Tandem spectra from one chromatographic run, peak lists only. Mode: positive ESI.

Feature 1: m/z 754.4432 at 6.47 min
102.0510 5
103.0349 37
265.1595 4
444.2015 5
520.1179 9
549.3329 4
580.0468 5
617.7393 4
623.4978 5
708.0535 4
737.4150 31
738.4028 23
739.4142 6
754.4465 100

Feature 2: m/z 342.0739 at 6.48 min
107.9915 24
109.0737 22
112.1011 24
123.0151 20
127.0436 28
167.0517 20
260.9476 21
262.0977 26
296.0504 21
297.0632 43
323.9787 21
324.1472 19
340.1303 49
342.0782 100

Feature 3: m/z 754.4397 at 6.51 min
84.0704 4
103.0334 21
267.9601 4
301.1405 5
327.2008 4
342.0075 4
367.1805 4
381.1048 5
397.2283 6
450.8835 4
691.9440 5
737.4144 28
738.4319 9
754.4358 100

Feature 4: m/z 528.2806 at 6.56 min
110.0715 100
111.0700 7
132.0975 13
302.0117 4
306.1148 11
316.1271 5
327.1667 4
328.1437 6
377.6609 6
403.1567 8
408.1662 5
437.2276 18
439.7673 5
450.7340 7

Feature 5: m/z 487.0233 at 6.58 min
95.0621 11
101.0645 11
110.0714 100
118.0609 13
119.0515 15
129.1000 12
131.0765 10
260.1874 15
338.1861 18
339.2224 13
375.2190 19
426.2634 12
451.2676 23
468.2437 12

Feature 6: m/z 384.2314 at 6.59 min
103.0328 28
114.0848 24
133.0820 100
198.7906 23
199.8196 14
214.1314 42
235.9260 34
291.0195 34
292.9256 39
297.9662 29
302.1019 27
324.0005 42
341.8241 44
379.9309 41

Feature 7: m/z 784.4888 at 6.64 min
89.0553 7
322.2187 8
421.1905 7
485.2905 11
503.2985 14
518.3423 7
547.3411 7
559.9850 7
576.8567 10
611.1443 7
690.0308 7
767.4590 34
768.4473 16
784.4846 100

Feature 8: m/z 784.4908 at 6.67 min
287.9809 19
288.9994 18
377.8024 17
408.1003 20
428.8897 16
471.9250 30
522.5477 17
658.6761 18
689.0076 22
709.9585 20
732.3163 16
767.4712 78
768.4613 43
784.4932 100

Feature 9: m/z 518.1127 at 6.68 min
270.0404 8
289.1274 9
297.0507 22
299.0701 9
324.0696 33
325.0750 11
326.0644 12
342.0796 25
343.0759 9
344.0872 13
385.9593 12
422.1867 11
498.9338 11
518.1065 100

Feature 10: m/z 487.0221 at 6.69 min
107.0626 29
110.0754 100
131.0744 29
261.2073 31
296.8611 29
313.1719 27
339.1808 39
340.1887 37
359.1926 28
375.2147 44
381.2360 44
408.2507 53
410.2680 31
439.2527 33

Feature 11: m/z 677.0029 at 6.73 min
110.0671 100
299.1593 20
300.1798 20
310.1352 32
350.1288 20
351.1357 21
367.2107 46
382.1861 22
384.2460 34
395.1553 23
412.2561 35
413.2612 38
464.2192 50
577.2693 29

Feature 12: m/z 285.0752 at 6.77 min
105.0276 3
125.0082 3
130.0374 2
143.0565 2
193.0953 2
221.1086 2
241.0496 2
257.0692 2
285.0767 100

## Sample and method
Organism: Homo sapiens
Mass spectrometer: micrOTOF-Q II
Study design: Hospitalized patients with moderate or severe COVID-19 were enrolled in a randomized trial of chloroquine plus placebo versus chloroquine plus colchicine. Blood samples were profiled by LC-MS metabolomics to describe the clinical profile and systemic inflammation.
Preparation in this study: Venous blood extracted with acetonitrile-methanol (1:1); reverse phase C18 LC, electrospray positive mode on a micrOTOF-Q II.
Extract: acetonitrile-methanol (1:1)
Clinical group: COVID-19 (SARS-CoV-2), hospitalized
Material: blood
Method: reverse phase C18, ESI positive, micrOTOF-Q II
Project: Randomized clinical trial for the treatment of moderate to severe cases of the disease caused by the new coronavirus-2019 with chloroquine and placebo versus chloroquine and colchicine
